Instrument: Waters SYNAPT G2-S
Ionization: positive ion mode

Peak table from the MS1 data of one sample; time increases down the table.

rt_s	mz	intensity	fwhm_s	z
357	139.9151	4.0e2	44	-
357	512.4177	3.1e2	28	-
357	483.2203	3.1e2	44	-
357	611.3503	3.1e2	37	-
361	608.2377	7.3e2	33	-
361	181.0335	6.6e2	45	-
361	155.0102	5.6e2	65	-
361	250.1881	5.3e2	40	-
361	611.2594	5.2e2	45	-
361	723.5030	5.1e2	35	-
361	125.0267	4.5e2	85	-
361	710.2026	4.5e2	70	-
361	707.1343	4.5e2	72	-
361	325.2115	3.0e2	40	-
361	805.4137	2.5e2	33	-
365	645.2975	8.3e2	28	-
365	707.1236	7.3e2	68	-
365	322.2124	7.1e2	121	-
365	750.5572	6.8e2	48	-
365	287.2356	6.1e2	25	-
365	203.1790	5.5e2	25	-
365	280.1901	5.3e2	60	-
365	585.2796	5.3e2	68	-
365	359.2586	5.2e2	37	-
365	395.1657	5.1e2	68	-
365	122.9810	5.0e2	28	-
365	439.1940	4.9e2	121	-
365	629.3136	4.4e2	24	-
365	541.2586	4.3e2	52	-
365	307.2011	3.9e2	146	-
365	256.9642	3.7e2	28	-
365	175.1474	3.7e2	37	-
365	170.1653	3.6e2	68	-
365	269.9658	3.5e2	28	-
365	723.5171	2.1e2	28	-
369	172.1528	6.2e2	64	-
369	176.1283	4.2e2	37	-
369	126.0224	4.1e2	70	-
369	211.1810	3.5e2	32	-
369	137.0960	3.4e2	37	-
369	154.1228	2.9e2	57	-
374	597.1070	8.4e2	17	-
374	310.2184	5.2e2	37	-
374	577.3736	3.3e2	65	-
374	622.3653	2.7e2	24	-
377	619.0866	8.1e2	17	-
377	637.2707	5.1e2	20	-
377	371.3260	4.6e2	64	-
377	117.1026	4.5e2	68	-
377	538.1629	4.3e2	28	-
377	237.1604	3.9e2	73	-
377	178.1222	3.4e2	57	-
377	421.2698	3.3e2	20	-
381	356.0667	7.7e2	15	-
381	578.2789	7.1e2	37	-
381	222.1691	6.4e2	60	-
381	105.0335	6.3e2	28	-
381	357.0129	5.5e2	24	-
381	191.0557	5.3e2	68	-
381	207.0317	5.0e2	61	-
381	371.1003	3.5e2	37	-
381	283.1222	3.5e2	33	-
381	239.1478	3.3e2	98	-
381	184.0731	3.0e2	52	-
381	212.1651	2.6e2	32	-
381	837.7635	2.5e2	81	-
385	241.2348	6.5e2	33	-
385	116.0711	5.2e2	68	-
385	234.1850	4.1e2	37	-
385	347.3152	4.0e2	52	-
385	489.3180	3.9e2	37	-
385	363.3101	3.7e2	32	-
385	227.2007	3.5e2	40	-
385	808.5773	3.5e2	41	-
385	207.1494	3.0e2	24	-
385	292.1900	2.6e2	78	-
385	195.1129	2.6e2	41	-
389	149.0603	6.5e2	40	-
389	343.2947	5.8e2	60	-
389	170.1276	5.4e2	40	-
389	772.4193	5.3e2	45	-
389	379.1355	5.2e2	37	-
389	782.5658	5.1e2	37	1
389	129.1023	5.1e2	28	-
389	393.2386	4.9e2	33	-
389	250.1922	2.7e2	28	-
394	496.3379	8.0e2	37	-
394	837.2368	7.7e2	28	-
394	653.3920	6.3e2	20	-
394	759.5693	6.1e2	37	-
394	335.1082	5.7e2	25	-
394	810.7473	4.0e2	48	-
394	796.7345	3.5e2	77	-
394	477.2943	3.4e2	53	-
394	268.9779	3.1e2	40	-
394	324.9858	3.0e2	61	-
394	534.3081	2.2e2	45	-
397	196.0734	8.8e2	15	-
397	280.1897	5.2e2	24	-
397	468.3874	3.0e2	28	-
